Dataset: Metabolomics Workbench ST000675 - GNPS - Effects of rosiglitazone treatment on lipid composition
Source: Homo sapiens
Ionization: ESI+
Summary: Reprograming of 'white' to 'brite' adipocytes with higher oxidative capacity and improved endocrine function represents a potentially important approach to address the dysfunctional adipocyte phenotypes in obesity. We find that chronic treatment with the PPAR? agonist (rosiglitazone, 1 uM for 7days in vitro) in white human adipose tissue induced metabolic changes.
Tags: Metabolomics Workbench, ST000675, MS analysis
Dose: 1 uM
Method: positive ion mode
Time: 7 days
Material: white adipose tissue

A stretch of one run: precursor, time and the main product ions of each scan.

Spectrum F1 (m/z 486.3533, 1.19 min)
88.1143:44 100.1096:3 119.0854:6 133.0688:9 424.0315:8 427.1426:2 441.2337:14 469.2682:27 469.3065:8 486.3525:100

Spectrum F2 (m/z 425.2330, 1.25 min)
99.0438:17 112.9280:5 133.0637:79 172.9850:35 291.1572:100 304.9071:23 304.9182:15 320.9118:24 365.1622:17 425.2284:45

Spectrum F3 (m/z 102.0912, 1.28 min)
58.0687:9 60.0477:100 60.0841:17 72.0839:4 74.0974:9 102.0930:98

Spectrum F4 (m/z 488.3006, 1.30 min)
119.0841:20 121.0677:4 133.0629:51 135.0792:22 141.0853:8 249.1100:46 309.1694:14 331.1422:6 415.2094:47 415.2289:15 432.1365:3 471.2707:44 471.2919:11 488.3045:100

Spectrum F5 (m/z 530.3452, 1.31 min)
88.1095:5 88.1183:4 100.1140:4 103.0379:10 133.1034:1 157.1043:5 269.2230:8 389.2677:100 389.3000:8 470.1525:3 530.3409:26

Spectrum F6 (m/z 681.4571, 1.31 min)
133.0838:2 309.2735:30 371.2381:3 538.2223:45 623.2772:4 623.3099:88 663.9305:20 681.4603:100

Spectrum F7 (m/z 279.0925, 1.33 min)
54.9911:5 71.9523:1 77.0362:1 98.9758:47 116.9843:1 121.0290:2 121.0406:1 122.9968:1 128.0612:1 149.0228:30 152.9213:2 158.9960:45 159.0318:21 171.0368:2 173.0494:4 176.9995:1 183.0348:4 201.0452:53 205.0756:1 205.0912:4 219.0209:8 219.0540:18 219.0857:1 260.9552:3 279.0910:100

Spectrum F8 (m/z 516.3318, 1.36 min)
100.1080:50 119.0917:72 135.0187:19 135.0777:58 137.0162:77 415.2338:67 498.3668:37 516.3343:100

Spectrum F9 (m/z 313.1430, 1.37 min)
65.0427:8 91.0548:63 92.0580:7 149.0217:100 193.1034:7 205.0907:29 313.1445:60

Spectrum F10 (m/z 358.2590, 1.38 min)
88.1118:1 91.0520:3 115.0401:1 135.0945:11 145.1047:3 149.0213:4 152.0639:3 165.0727:1 167.0880:1 215.0174:7 228.0915:3 229.0410:3 247.0470:2 253.1421:3 256.9657:12 265.0722:2 281.2149:11 309.2021:15 313.1411:10 317.1688:7 341.0934:100 341.1273:4 341.2194:3 341.3055:3 358.2625:6

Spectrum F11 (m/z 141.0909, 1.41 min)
55.0205:38 55.0297:10 84.0784:6 97.0647:78 100.1171:14 115.0558:23 141.0927:100

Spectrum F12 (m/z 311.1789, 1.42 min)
79.0604:2 91.0558:45 105.0699:80 115.0513:8 129.0676:5 135.0409:21 161.0982:6 166.0763:9 178.0759:6 181.0936:10 193.0977:13 204.0933:7 205.1018:69 206.1055:10 207.1110:16 207.1219:10 219.1161:17 233.1274:41 294.2575:8 311.1777:100

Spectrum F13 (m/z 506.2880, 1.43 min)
59.0645:1 93.0702:2 105.0704:16 119.0480:1 121.0700:2 143.0940:1 159.0794:2 223.0503:2 249.1096:20 365.2402:1 365.2730:44 369.1698:25 383.1381:2 402.0922:4 447.1636:1 489.2249:100 489.2663:1

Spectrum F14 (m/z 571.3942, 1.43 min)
89.0581:7 89.0655:7 95.0461:7 133.0854:3 145.0948:6 177.1082:10 265.2506:18 309.2690:49 309.2819:28 449.1146:30 449.1243:10 486.1323:5 511.1021:22 545.3686:96 553.8735:100

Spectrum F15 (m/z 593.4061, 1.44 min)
119.0847:6 119.0957:2 120.0863:4 121.1018:2 133.0618:2 133.0855:16 155.0636:7 177.1123:2 201.1130:1 239.1495:1 247.2447:1 280.1369:6 283.1700:4 287.1490:6 309.2586:2 309.2795:48 371.2094:7 414.1944:5 533.3314:2 548.2680:34 567.3752:49 575.8853:84 576.3445:4 576.3712:10 584.8850:28 593.4022:100

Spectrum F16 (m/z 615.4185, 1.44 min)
89.0575:1 133.0830:14 267.1622:10 309.2747:22 495.3681:20 495.3871:18 553.2086:5 555.1939:2 589.3843:32 597.8936:50 615.4203:100

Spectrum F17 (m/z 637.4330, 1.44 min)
89.0575:1 177.1124:8 239.1495:2 309.2734:25 517.3514:39 593.3541:3 611.4037:10 619.9150:42 620.4243:8 628.9290:18 637.4280:100

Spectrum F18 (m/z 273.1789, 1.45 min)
143.0712:7 226.0856:15 231.1356:9 255.0936:9 256.1605:12 256.2265:9 273.1801:100

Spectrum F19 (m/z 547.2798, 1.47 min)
59.0618:14 119.0842:16 119.0981:5 383.1420:4 547.2795:100

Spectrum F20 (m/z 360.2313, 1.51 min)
77.0384:2 105.0371:5 117.0725:5 128.9556:1 163.0747:28 174.9662:1 214.9497:7 214.9580:2 283.1276:3 315.1716:6 343.1028:3 343.1455:12 360.2310:100

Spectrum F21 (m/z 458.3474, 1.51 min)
85.1013:4 89.0576:1 119.0898:3 165.0854:14 315.1885:19 441.2148:15 441.3161:60 441.3292:10 458.3405:100

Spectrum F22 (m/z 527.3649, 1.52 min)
89.0656:6 195.1239:3 265.2502:13 309.2779:37 501.3332:22 509.8516:58 527.3587:100

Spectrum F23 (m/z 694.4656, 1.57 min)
133.0814:5 184.0725:6 221.1322:2 309.2812:19 395.3232:7 579.5374:100 650.2531:6 677.4196:17 685.9372:4 685.9504:15

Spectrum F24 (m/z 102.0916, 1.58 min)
58.0691:10 60.0477:100 60.0835:14 74.0970:3 102.0932:88

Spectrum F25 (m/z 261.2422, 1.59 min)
88.1135:12 98.9763:100 99.9772:37 100.0153:13 135.0586:8 140.0018:50 141.0048:31 159.0018:8 159.0332:8 159.0381:47 159.9982:20 160.0298:16 160.0416:6 200.0644:18 201.0738:9 202.1129:14 220.0859:34

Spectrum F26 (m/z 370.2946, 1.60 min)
71.0844:6 93.0639:3 133.0605:15 133.0983:12 135.0873:4 142.0779:14 157.1024:94 165.0968:4 185.1213:5 203.1443:31 209.1161:10 210.0663:10 227.1214:25 227.1326:48 353.2904:57 370.2992:100

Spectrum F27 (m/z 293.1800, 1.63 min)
107.0880:9 192.1131:3 210.1632:9 256.9613:20 293.1807:100

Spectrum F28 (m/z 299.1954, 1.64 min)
57.0792:1 86.0610:4 96.9482:3 130.9386:51 153.0060:2 156.1013:10 176.9863:2 187.0015:58 239.0701:5 243.0596:15 253.1609:8 299.1997:100

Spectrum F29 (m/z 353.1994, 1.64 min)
293.0612:25 293.1794:100 293.2067:12 353.1951:63

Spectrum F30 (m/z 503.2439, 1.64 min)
59.0619:18 105.0696:4 503.2488:100

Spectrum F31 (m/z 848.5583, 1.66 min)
309.2750:87 415.2425:10 549.4939:24 831.5389:15 840.0435:100

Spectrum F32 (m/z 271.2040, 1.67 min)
55.0582:14 69.0720:12 77.0413:17 79.0519:4 81.0721:13 81.0826:4 83.0510:18 95.0885:49 97.0683:14 109.0649:98 121.1013:5 124.0845:5 133.1024:17 142.0856:6 187.1504:13 211.1488:11 212.0700:28 253.2127:100

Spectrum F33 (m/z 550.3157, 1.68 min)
119.0847:36 133.0621:7 135.0812:6 175.0615:6 184.0729:59 237.1600:31 309.1299:25 533.2867:100

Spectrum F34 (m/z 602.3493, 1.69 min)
100.1138:2 119.0870:17 133.0637:3 309.2826:1 421.1825:4 421.2065:6 503.2483:5 557.2932:31 602.3481:100

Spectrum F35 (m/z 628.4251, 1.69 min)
243.1190:2 309.2797:35 570.1794:3 611.3936:28 611.4365:3 619.9097:21 628.4277:100

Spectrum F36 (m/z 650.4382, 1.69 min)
89.0644:1 89.0737:1 118.1215:3 133.0873:10 239.1509:4 309.2804:48 353.3001:7 633.4052:13 633.4293:3 641.8777:6 641.9268:50 650.4371:100

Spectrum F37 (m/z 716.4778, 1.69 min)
133.0800:4 133.0896:6 177.1142:2 309.2764:11 309.3024:9 415.2511:7 532.3429:19 699.4507:9 707.9546:17 716.4790:100

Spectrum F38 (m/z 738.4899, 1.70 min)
309.2802:28 331.1745:6 729.9783:21 730.0040:6 738.4971:100

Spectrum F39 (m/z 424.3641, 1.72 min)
89.0622:23 133.0854:23 149.0229:2 151.0945:2 155.0087:6 177.1120:13 195.1266:3 239.1485:91 407.2291:1 407.2558:15 407.3358:100 424.3594:100

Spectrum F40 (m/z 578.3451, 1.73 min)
88.1137:5 119.0875:13 237.1653:11 283.2586:6 457.1931:11 533.2900:34 578.3458:100

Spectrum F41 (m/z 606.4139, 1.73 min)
59.0681:1 89.0586:2 123.1182:5 133.0860:2 155.0629:2 243.1193:4 287.1462:2 309.2797:55 371.2333:5 457.2670:6 484.1716:6 546.3493:5 589.3795:42 597.8933:71 606.4134:100

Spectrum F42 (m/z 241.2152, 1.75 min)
73.0464:2 98.9762:100 140.0005:62 158.9935:7 159.0322:5 163.0724:3 180.9786:55 200.0281:10 200.0546:5 223.0883:11

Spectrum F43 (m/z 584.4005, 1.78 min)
177.1139:1 309.2760:33 404.2716:2 473.2639:4 497.2718:7 524.1310:4 524.1658:5 567.3694:14 575.8866:73 584.3992:100

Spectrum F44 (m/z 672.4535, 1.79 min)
89.0638:4 129.0516:3 133.0936:4 151.0932:1 291.2679:4 309.2739:3 309.2865:15 599.2617:2 655.4129:13 663.9305:33 672.4556:100

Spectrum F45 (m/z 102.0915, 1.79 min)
57.0755:1 58.0673:6 60.0479:95 60.0837:13 72.0820:2 74.0986:5 84.0843:2 102.0932:100

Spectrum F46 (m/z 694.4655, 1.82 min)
221.1291:6 253.2519:4 309.2769:57 325.2143:19 579.5128:11 579.5387:65 634.1781:13 634.3040:29 685.9443:47 694.4672:100

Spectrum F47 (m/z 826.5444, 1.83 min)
177.1084:2 221.1391:1 309.2769:26 353.3159:1 375.1876:2 463.2373:1 532.3330:5 546.2524:6 782.4162:4 818.0244:11 818.0414:10 826.5383:100

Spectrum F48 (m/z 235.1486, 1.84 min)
57.0728:3 157.0105:15 179.1143:5 205.0983:74 218.1232:6 220.1256:100

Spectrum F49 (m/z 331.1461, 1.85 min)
91.0495:5 91.0592:6 92.0613:2 92.0681:3 98.9851:35 119.0889:2 149.0182:3 174.9902:2 175.0014:2 205.1057:14 220.1175:20 220.1269:56 223.1501:11 235.1482:100 239.0775:2 252.9917:8 254.9886:18

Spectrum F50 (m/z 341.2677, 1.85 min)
59.0592:1 152.0632:14 153.0644:4 165.0621:12 175.0167:3 228.0939:10 229.0377:21 229.0504:4 233.0319:15 251.0586:2 265.0687:11 341.2669:100

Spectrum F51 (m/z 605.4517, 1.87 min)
59.0641:8 74.1040:4 88.1137:16 325.2121:100 545.1923:35 561.2927:18 596.9036:18 605.4482:61
